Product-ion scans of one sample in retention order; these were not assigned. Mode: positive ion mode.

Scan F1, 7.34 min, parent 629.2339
629.237; 100.0
388.237; 9.6
513.132; 7.8
255.222; 7.5
559.420; 7.5
437.369; 7.4
462.307; 7.2
594.871; 7.2
294.938; 7.1
421.282; 6.7
457.356; 6.7
489.299; 6.7
247.213; 6.6
424.893; 6.4
278.028; 6.3
287.105; 6.3
371.209; 6.3
627.122; 6.3

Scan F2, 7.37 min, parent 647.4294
647.438; 100.0
337.100; 65.9
645.410; 48.8
645.222; 43.5
319.187; 33.5
401.248; 32.3
369.252; 31.2
466.321; 29.4
419.242; 28.2
555.365; 27.6
104.971; 27.1
535.388; 27.1
591.763; 26.5
645.171; 26.5
260.207; 25.9
267.155; 25.3
299.199; 24.7
303.209; 24.7

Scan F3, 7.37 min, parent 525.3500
525.347; 100.0
523.598; 15.1
523.673; 14.3
522.586; 13.5
522.307; 13.3
467.306; 11.8
507.499; 11.4
169.118; 11.0
265.960; 10.8
273.187; 10.8
316.295; 10.6
523.345; 10.4
447.319; 10.2
319.112; 9.8
507.534; 9.6
129.066; 9.4
500.323; 8.8
451.313; 8.6

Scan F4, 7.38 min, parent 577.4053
575.410; 100.0
397.345; 36.7
415.354; 26.5
398.354; 19.3
157.109; 16.6
273.747; 16.6
201.160; 14.8
416.347; 14.8
107.086; 14.5
253.223; 14.5
525.747; 14.5
197.133; 14.2
109.107; 13.5
364.175; 13.5
133.099; 13.3
255.228; 13.0
375.370; 13.0
176.120; 12.6

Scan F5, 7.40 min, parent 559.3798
559.374; 100.0
525.364; 38.6
242.951; 37.0
517.370; 36.2
235.816; 35.4
556.383; 33.9
384.292; 33.1
245.133; 32.3
263.130; 29.1
535.357; 28.3
419.287; 27.6
471.549; 27.6
296.019; 26.8
557.369; 26.8
193.110; 26.0
289.044; 26.0
312.315; 26.0
447.349; 26.0

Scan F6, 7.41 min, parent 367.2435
367.245; 100.0
365.134; 42.1
365.173; 7.8
283.137; 6.6
314.157; 6.6
365.730; 6.1
291.010; 5.7
259.235; 5.6
301.150; 5.4
190.161; 5.3
365.076; 5.2
236.773; 5.1
243.109; 4.9
236.134; 4.8
350.183; 4.6
194.850; 4.5
285.159; 4.4
305.299; 4.4

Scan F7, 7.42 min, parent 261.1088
261.112; 100.0
190.986; 33.5
189.130; 28.1
243.217; 23.2
259.033; 20.1
116.059; 15.9
149.064; 15.9

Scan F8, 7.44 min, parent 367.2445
365.135; 100.0
367.243; 51.7
241.121; 15.1
99.081; 14.8
342.294; 14.8
301.212; 14.4
309.157; 14.4
365.201; 13.3
352.354; 12.5
119.074; 12.2
237.184; 11.1
365.261; 10.7
352.219; 10.3
303.143; 10.0
89.911; 9.6
363.408; 9.6
353.169; 8.9
361.264; 8.1

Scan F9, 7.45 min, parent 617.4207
615.424; 100.0
323.103; 25.6
615.872; 20.2
474.280; 19.3
191.137; 18.5
419.279; 18.5
617.418; 18.5
614.379; 17.7
301.157; 16.4
349.170; 16.0
350.164; 16.0
335.184; 15.6
600.476; 15.6
614.244; 15.1
614.899; 15.1
271.759; 14.7
539.411; 14.7
183.098; 14.3

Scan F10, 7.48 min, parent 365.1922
365.194; 100.0
324.263; 30.1
312.104; 29.6
343.105; 27.3
149.026; 25.6
215.257; 24.4
229.055; 24.4
231.768; 24.4
204.058; 22.7
363.203; 22.7
363.262; 20.5
279.148; 19.3
324.693; 19.3
204.093; 18.2
330.265; 17.6
363.292; 15.3
301.154; 13.6
346.191; 13.6

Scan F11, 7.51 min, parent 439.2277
439.229; 100.0
365.190; 36.4
392.245; 31.3
333.173; 24.2
130.881; 23.7
105.067; 22.7
157.117; 22.7
280.230; 22.2
163.075; 21.2
173.098; 21.2
338.220; 20.2
281.134; 19.7
243.208; 19.2
199.080; 18.2
437.370; 18.2
189.128; 17.7
437.303; 17.7
425.374; 16.7

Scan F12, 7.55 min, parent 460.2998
460.298; 100.0
449.308; 11.5
458.319; 11.2
457.827; 5.7
210.119; 4.0
449.816; 3.9
199.136; 3.7
133.085; 3.5
232.132; 3.4
362.725; 3.4
439.273; 3.2
277.163; 2.9
457.658; 2.7
352.746; 2.6
428.309; 2.6
133.962; 2.5
177.117; 2.5
307.162; 2.5

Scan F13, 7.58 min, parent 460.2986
460.298; 100.0
449.319; 12.4
458.325; 9.0
351.207; 8.6
457.814; 8.6
457.339; 7.4
407.029; 6.7
449.809; 6.2
349.286; 6.1
457.305; 5.2
458.378; 4.8
257.233; 4.7
313.005; 4.7
376.852; 4.7
396.858; 4.7
105.030; 4.6
428.272; 4.6
271.152; 4.5

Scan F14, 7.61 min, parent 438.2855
438.287; 100.0
214.938; 14.5
210.110; 13.4
418.318; 13.2
113.079; 12.9
304.819; 12.9
282.202; 12.7
200.114; 12.1
311.173; 11.6
399.185; 10.9
329.672; 10.6
427.794; 10.6
243.938; 10.3
354.265; 10.1
436.159; 9.8
436.303; 9.6
310.169; 9.0
107.965; 8.8

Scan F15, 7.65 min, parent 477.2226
477.224; 100.0
279.063; 11.3
196.976; 8.8
474.810; 8.8
445.267; 7.6
439.111; 7.3
179.070; 6.8
474.319; 6.8
199.167; 6.6
270.985; 6.6
252.233; 6.5
329.954; 6.2
322.963; 6.0
475.304; 6.0
315.089; 5.9
395.179; 5.9
448.823; 5.6
240.821; 5.0

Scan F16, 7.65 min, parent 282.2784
282.276; 100.0
247.251; 45.3
156.013; 41.7
187.781; 39.6
121.102; 36.0
79.031; 35.3
153.140; 33.8
205.771; 32.4
131.052; 31.7
187.122; 31.7
135.116; 30.2
181.167; 29.5
243.239; 28.8
139.148; 28.1
256.091; 28.1
177.157; 27.3
100.070; 26.6
125.099; 25.9

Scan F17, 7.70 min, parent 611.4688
608.400; 100.0
603.347; 76.9
140.072; 73.8
417.353; 73.8
599.973; 70.8
250.169; 69.2
327.212; 69.2
330.308; 67.7
97.100; 66.1
524.069; 66.1
252.881; 61.5
285.256; 61.5
604.829; 61.5
177.110; 60.0
309.227; 60.0
577.403; 60.0
608.010; 60.0
175.094; 58.5

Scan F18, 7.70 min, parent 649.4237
647.336; 100.0
649.432; 43.9
630.625; 43.2
109.893; 41.0
649.426; 41.0
283.099; 40.3
607.382; 36.7
173.096; 33.1
413.151; 33.1
537.421; 33.1
647.413; 33.1
425.332; 32.4
527.365; 32.4
340.235; 29.5
613.894; 29.5
111.083; 28.8
645.936; 28.8
353.255; 28.1

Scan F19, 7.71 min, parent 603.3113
603.317; 100.0
265.168; 20.8
111.117; 20.3
601.369; 19.5
415.229; 18.6
447.268; 18.6
504.378; 18.2
537.325; 18.2
317.170; 17.8
391.200; 17.4
166.123; 16.9
283.152; 16.9
313.149; 16.9
455.769; 16.9
571.322; 16.9
589.388; 16.9
185.082; 16.5
419.250; 16.5

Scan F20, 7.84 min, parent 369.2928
369.297; 100.0
351.283; 15.3
155.003; 14.8
262.256; 11.7
165.186; 10.4
251.800; 10.1
271.283; 9.9
189.008; 9.6
294.265; 9.6
367.193; 9.6
367.224; 8.8
179.134; 8.3
284.044; 7.5
329.860; 6.0
367.266; 5.7
107.121; 5.5
367.125; 5.5
235.022; 3.9

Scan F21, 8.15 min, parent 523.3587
523.360; 100.0
521.345; 17.5
111.083; 5.5
521.134; 5.5
475.863; 5.3
119.085; 5.2
520.330; 5.2
229.197; 4.6
521.283; 4.4
521.684; 4.4
327.230; 4.3
335.786; 4.2
519.845; 4.2
521.838; 4.2
270.313; 4.0
433.900; 4.0
496.834; 4.0
298.352; 3.9

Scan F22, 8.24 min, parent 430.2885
430.291; 100.0
362.931; 11.4
420.302; 5.3
320.860; 4.9
275.271; 4.8
226.952; 4.7
243.180; 4.7
389.804; 4.4
420.808; 4.4
307.155; 4.3
428.301; 4.2
370.281; 4.1
409.337; 4.0
401.343; 3.8
415.250; 3.7
383.343; 3.6
318.220; 3.5
427.836; 3.5

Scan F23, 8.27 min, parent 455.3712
455.367; 100.0
401.343; 29.3
453.319; 27.0
452.325; 26.4
309.248; 25.9
313.279; 25.3
321.202; 25.3
329.249; 25.3
205.191; 23.6
413.289; 21.3
371.243; 20.7
237.141; 19.5
391.310; 18.4
453.236; 18.4
107.090; 17.8
413.374; 17.8
413.256; 17.2
450.794; 17.2

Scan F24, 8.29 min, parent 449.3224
449.322; 100.0
447.371; 30.4
381.294; 22.6
337.264; 14.8
359.405; 14.8
382.307; 13.7
274.696; 13.3
298.262; 13.3
368.831; 13.3
242.922; 12.6
139.152; 12.2
239.236; 11.9
380.985; 11.1
345.235; 10.4
434.257; 7.8
263.240; 5.9

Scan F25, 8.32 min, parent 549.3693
549.362; 100.0
547.374; 67.0
316.231; 34.6
254.203; 33.0
163.041; 30.8
293.139; 30.8
453.978; 30.8
411.345; 29.7
338.246; 29.2
515.312; 28.6
480.337; 26.0
202.942; 23.8
546.870; 23.8
290.979; 22.7
321.234; 22.7
210.093; 22.2
298.338; 22.2
546.405; 22.2

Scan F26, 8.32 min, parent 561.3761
561.374; 100.0
559.397; 42.9
559.851; 18.5
559.342; 18.1
558.686; 17.4
333.166; 16.8
419.226; 16.1
353.161; 15.8
177.096; 15.4
235.131; 15.1
288.922; 15.1
559.094; 15.1
320.147; 14.8
512.947; 14.8
538.335; 14.4
263.166; 13.4
207.120; 12.8
179.107; 12.1

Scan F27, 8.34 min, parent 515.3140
515.318; 100.0
149.128; 69.7
513.380; 58.9
475.785; 52.7
213.110; 50.9
513.330; 44.6
478.267; 43.7
132.091; 42.9
234.150; 40.2
124.088; 39.3
173.135; 39.3
497.361; 39.3
191.187; 38.4
512.341; 38.4
512.372; 37.5
496.427; 36.6
473.379; 35.7
336.238; 34.8

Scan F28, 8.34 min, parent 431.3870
413.368; 100.0
119.085; 35.3
319.870; 33.1
395.373; 32.3
146.114; 31.6
383.390; 31.6
429.378; 30.8
191.173; 29.3
365.125; 28.6
414.383; 27.1
429.327; 25.6
203.147; 24.8
228.950; 24.1
294.948; 22.6
415.384; 22.6
226.951; 21.1
175.147; 20.3
259.196; 20.3

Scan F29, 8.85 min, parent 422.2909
422.293; 100.0
327.269; 7.3
149.140; 5.5
117.073; 5.2
411.803; 5.2
165.122; 5.0
87.030; 4.9
326.338; 4.7
158.968; 4.5
260.946; 4.4
246.985; 4.2
259.200; 4.2
326.914; 4.2
411.305; 4.2
221.761; 4.1
353.038; 4.0
405.357; 4.0
313.251; 3.9

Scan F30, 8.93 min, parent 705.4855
705.491; 100.0
365.134; 22.0
226.946; 17.6
703.534; 15.0
703.515; 14.4
566.893; 13.2
702.523; 12.2
667.897; 11.8
671.434; 11.4
271.201; 11.0
649.736; 10.4
117.093; 10.2
703.502; 10.0
685.308; 9.8
227.954; 9.6
320.126; 9.2
320.187; 9.2
422.235; 9.2

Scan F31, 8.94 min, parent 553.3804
550.627; 100.0
553.382; 80.6
551.634; 53.2
551.824; 7.6
549.410; 6.8
220.134; 6.2
329.231; 6.2
258.098; 5.9
550.502; 5.6
551.044; 5.6
406.736; 5.3
535.420; 5.3
550.895; 5.3
231.208; 5.1
296.187; 5.1
479.199; 5.1
550.706; 5.1
519.845; 4.9

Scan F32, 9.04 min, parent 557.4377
557.439; 100.0
554.371; 22.9
352.896; 16.7
553.883; 11.9
265.985; 11.7
336.362; 11.2
500.844; 11.2
554.887; 11.0
555.431; 10.5
555.861; 10.3
226.957; 9.8
128.955; 9.5
539.383; 7.9
254.142; 7.4
550.623; 7.4
497.797; 6.9
500.122; 6.2
502.194; 6.2

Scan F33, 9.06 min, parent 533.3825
533.380; 100.0
531.355; 29.8
513.943; 16.0
494.361; 14.0
354.228; 11.2
381.370; 10.9
531.030; 10.9
298.345; 10.4
226.948; 10.2
497.522; 10.2
531.851; 9.9
462.426; 9.7
524.064; 9.4
453.651; 8.9
481.192; 8.4
397.084; 7.6
531.792; 7.6
362.941; 7.4

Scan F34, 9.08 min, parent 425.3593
425.358; 100.0
369.175; 4.4
210.173; 3.9
373.797; 3.8
361.199; 3.7
226.963; 3.6
365.110; 3.6
336.318; 3.5
313.952; 3.5
401.486; 3.4
288.925; 3.1
250.116; 3.0
298.211; 3.0
218.919; 3.0
133.099; 2.6
422.234; 2.4
402.232; 2.3
420.343; 2.0

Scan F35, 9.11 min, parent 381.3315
381.330; 100.0
311.099; 40.8
311.159; 40.8
243.951; 38.4
312.892; 31.2
379.151; 30.4
306.862; 29.6
158.968; 28.8
215.166; 23.2
213.159; 19.2
337.861; 16.0

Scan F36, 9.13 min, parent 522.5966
522.595; 100.0
270.318; 34.0
320.860; 18.3
454.169; 14.1
158.963; 13.4
373.275; 13.4
485.362; 13.4
171.044; 13.0
520.353; 13.0
298.345; 12.6
121.967; 11.8
330.247; 11.8
442.257; 11.5
255.165; 11.1
282.055; 11.1
520.307; 11.1
507.386; 10.3
519.323; 9.2

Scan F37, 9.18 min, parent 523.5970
523.599; 100.0
270.321; 93.8
450.453; 57.7
320.871; 54.6
521.889; 54.6
268.289; 51.5
320.924; 48.4
298.351; 44.3
521.598; 44.3
184.880; 40.2
253.870; 39.2
299.356; 39.2
139.830; 38.1
296.328; 37.1
521.366; 37.1
521.835; 37.1
439.303; 36.1
454.343; 36.1

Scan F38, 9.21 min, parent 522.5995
522.597; 100.0
270.323; 32.3
519.400; 20.9
234.790; 17.4
299.354; 14.2
519.332; 13.1
271.329; 12.5
458.327; 11.6
298.357; 11.3
489.300; 10.5
480.503; 10.2
389.149; 9.9
443.887; 8.7
519.505; 8.7
519.623; 8.7
520.462; 8.7
520.544; 8.1
353.135; 7.0

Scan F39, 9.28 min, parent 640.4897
640.481; 100.0
638.568; 36.7
637.517; 32.6
255.232; 24.8
283.264; 23.8
637.922; 20.7
615.735; 18.5
505.867; 17.6
637.438; 16.6
638.341; 16.6
611.455; 15.7
622.117; 15.1
313.310; 14.7
435.909; 14.7
624.164; 14.7
638.024; 14.7
638.468; 14.7
425.213; 14.4

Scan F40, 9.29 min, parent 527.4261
527.430; 100.0
226.956; 26.7
524.602; 26.0
525.286; 17.5
503.359; 17.2
329.314; 16.5
359.318; 15.1
525.336; 14.7
458.369; 14.4
184.885; 12.6
525.199; 11.9
213.168; 11.6
395.887; 11.6
524.360; 11.6
291.842; 11.2
229.142; 10.9
314.368; 10.9
525.624; 9.8

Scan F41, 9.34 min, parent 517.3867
517.383; 100.0
244.912; 27.2
239.153; 24.3
226.955; 20.9
216.918; 20.4
233.117; 20.4
382.296; 19.9
178.990; 18.9
475.464; 16.5
380.939; 16.0
242.926; 15.1
481.691; 13.6
515.376; 12.1
243.938; 11.7
334.919; 9.2
149.169; 6.3

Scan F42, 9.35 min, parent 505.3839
505.385; 100.0
456.841; 16.0
503.366; 15.6
437.174; 15.3
320.864; 14.6
265.927; 13.8
306.239; 13.5
300.119; 12.4
371.842; 12.4
299.013; 12.0
500.791; 12.0
467.355; 11.3
326.791; 10.9
332.218; 10.9
485.376; 10.9
465.389; 10.5
441.295; 10.2
440.769; 8.4

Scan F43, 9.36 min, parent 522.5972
522.594; 100.0
298.344; 21.7
299.349; 19.7
489.960; 14.8
239.107; 14.5
418.232; 14.2
450.879; 12.5
296.341; 12.2
269.303; 12.0
488.771; 12.0
508.257; 11.7
520.589; 11.7
456.301; 10.8
519.949; 10.5
357.073; 10.3
413.140; 10.3
214.979; 9.4
392.659; 9.4

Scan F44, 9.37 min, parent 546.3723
546.377; 100.0
544.392; 72.9
263.117; 43.4
438.186; 39.4
521.716; 39.4
442.831; 38.5
543.454; 36.9
544.072; 36.9
543.886; 36.1
487.694; 35.3
183.068; 34.4
544.866; 33.6
511.173; 32.0
532.587; 32.0
543.391; 32.0
140.952; 31.2
332.200; 28.7
206.079; 27.9

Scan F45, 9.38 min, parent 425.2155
425.212; 100.0
241.167; 20.6
243.041; 18.7
423.168; 16.3
380.811; 15.8
145.000; 14.8
175.134; 10.5
411.943; 10.5
404.812; 5.7

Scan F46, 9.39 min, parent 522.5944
522.597; 100.0
270.321; 12.2
520.574; 11.6
298.341; 9.5
236.859; 7.9
341.419; 7.8
463.909; 7.1
229.860; 6.8
325.195; 5.7
271.319; 5.5
299.335; 5.5
499.340; 5.4
412.234; 5.2
483.260; 5.1
486.376; 5.1
252.875; 4.9
518.847; 4.9
520.367; 4.6

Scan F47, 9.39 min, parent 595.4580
595.461; 100.0
593.394; 58.6
430.904; 48.3
577.036; 44.1
307.235; 40.0
313.193; 39.3
563.419; 35.9
235.061; 33.8
573.675; 33.1
409.325; 31.7
563.873; 31.7
593.595; 31.7
593.726; 31.7
508.696; 31.0
255.156; 30.3
592.695; 29.0
593.937; 29.0
586.888; 28.3

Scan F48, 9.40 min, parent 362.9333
226.953; 100.0
158.972; 39.8
294.928; 35.5
203.226; 22.3
121.096; 20.7
164.088; 18.8
123.898; 18.0
258.963; 17.6
360.321; 17.2
360.350; 16.8
361.338; 15.6
140.940; 15.2
196.200; 14.5
294.958; 14.5
343.201; 14.5
291.948; 13.3
226.155; 12.9
227.968; 12.9

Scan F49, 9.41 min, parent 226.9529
158.964; 100.0
143.967; 38.1
158.016; 35.7
135.005; 30.2
103.952; 29.4
162.998; 28.6
184.101; 28.6
161.020; 23.0
176.974; 21.4
99.969; 11.1
164.070; 4.8

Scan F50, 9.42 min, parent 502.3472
502.343; 100.0
500.340; 41.8
294.945; 39.6
430.922; 38.8
437.344; 38.1
159.983; 34.3
362.923; 31.3
500.056; 31.3
306.890; 29.9
499.807; 29.9
499.394; 29.1
296.992; 28.4
296.934; 26.1
320.874; 25.4
352.911; 22.4
456.858; 22.4
436.853; 20.9
437.865; 20.2

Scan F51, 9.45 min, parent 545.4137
545.411; 100.0
298.347; 55.6
543.403; 54.8
480.219; 50.8
110.913; 46.8
339.091; 44.4
188.956; 41.3
543.374; 40.5
297.246; 38.1
542.406; 38.1
413.131; 35.7
297.335; 29.4
261.139; 28.6
431.239; 28.6
499.429; 28.6
323.232; 24.6
485.353; 20.6
199.057; 12.7

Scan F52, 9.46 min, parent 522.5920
522.595; 100.0
298.342; 23.6
519.459; 13.7
520.590; 10.9
315.722; 9.1
252.302; 8.9
226.948; 8.7
271.313; 8.7
396.196; 8.1
299.341; 7.9
242.932; 7.7
519.412; 7.7
322.205; 7.3
108.062; 7.1
267.201; 7.1
300.356; 7.1
111.146; 6.9
270.315; 6.3

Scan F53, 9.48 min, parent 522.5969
522.595; 100.0
270.312; 19.8
520.414; 9.1
296.327; 8.6
457.339; 8.4
340.265; 7.7
235.132; 7.3
254.250; 7.2
161.925; 6.8
226.951; 6.8
300.173; 6.8
377.273; 6.8
413.273; 6.8
519.350; 6.8
298.343; 6.6
452.376; 6.3
270.775; 5.9
318.866; 5.9

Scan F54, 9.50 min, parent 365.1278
158.965; 100.0
226.954; 49.7
243.102; 44.5
196.083; 32.5
90.977; 30.9
303.243; 27.8
284.289; 25.7
293.688; 25.7
264.934; 25.1
298.125; 25.1
300.880; 24.6
343.119; 24.1
309.784; 23.6
80.925; 21.5
298.906; 21.0
362.253; 20.4
281.774; 19.4
133.081; 17.8

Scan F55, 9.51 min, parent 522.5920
522.595; 100.0
299.348; 13.3
298.343; 12.5
519.380; 10.4
213.141; 8.8
462.456; 8.8
271.306; 8.3
456.747; 8.1
458.100; 8.1
184.982; 7.5
317.911; 6.9
340.059; 6.8
385.356; 6.6
520.443; 6.6
268.295; 6.4
520.952; 6.4
270.313; 6.2
511.744; 5.9

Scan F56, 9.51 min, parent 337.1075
337.105; 100.0
262.275; 31.5
335.315; 28.1
153.133; 22.7
319.293; 22.2
335.117; 22.2
207.083; 19.2
270.975; 15.8
244.824; 15.3
321.309; 14.8
267.152; 14.3
335.180; 12.8
288.026; 10.8
297.888; 10.8
313.786; 8.4

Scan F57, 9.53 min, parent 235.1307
235.130; 100.0
223.058; 24.2
233.070; 15.2

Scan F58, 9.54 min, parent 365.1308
365.136; 100.0
226.953; 23.5
327.918; 9.2
249.940; 7.5
319.190; 7.5
252.865; 7.0
227.954; 6.7
340.838; 6.7
316.748; 6.5
136.931; 6.3
244.097; 6.3
238.190; 5.8
299.009; 5.7
144.947; 5.5
158.964; 5.5
340.779; 5.5
137.055; 5.3
363.256; 5.3

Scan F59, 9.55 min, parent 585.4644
585.464; 100.0
411.365; 40.1
566.120; 34.0
418.224; 33.0
519.387; 30.7
561.357; 23.1
255.219; 21.2
355.218; 20.8
412.384; 19.8
378.891; 18.9
392.276; 18.9
397.354; 18.9
520.381; 18.9
316.193; 18.4
412.351; 18.4
583.427; 18.4
226.946; 17.9
215.186; 17.5

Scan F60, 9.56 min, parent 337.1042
337.102; 100.0
321.312; 26.9
155.184; 24.5
335.139; 24.5
106.126; 18.8
335.174; 15.1
297.181; 12.7
303.310; 11.8
116.040; 2.4

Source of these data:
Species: Homo sapiens
Instrument: maXis
Preparation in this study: Moist swabs (50% ethanol), extracted in ethanol-water (1:1); reverse-phase C18 LC, ESI positive, Bruker maXis Impact MS/MS.
Clinical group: healthy
Method: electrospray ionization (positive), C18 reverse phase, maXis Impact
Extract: ethanol-water (1:1)
Material: skin swab
Dataset: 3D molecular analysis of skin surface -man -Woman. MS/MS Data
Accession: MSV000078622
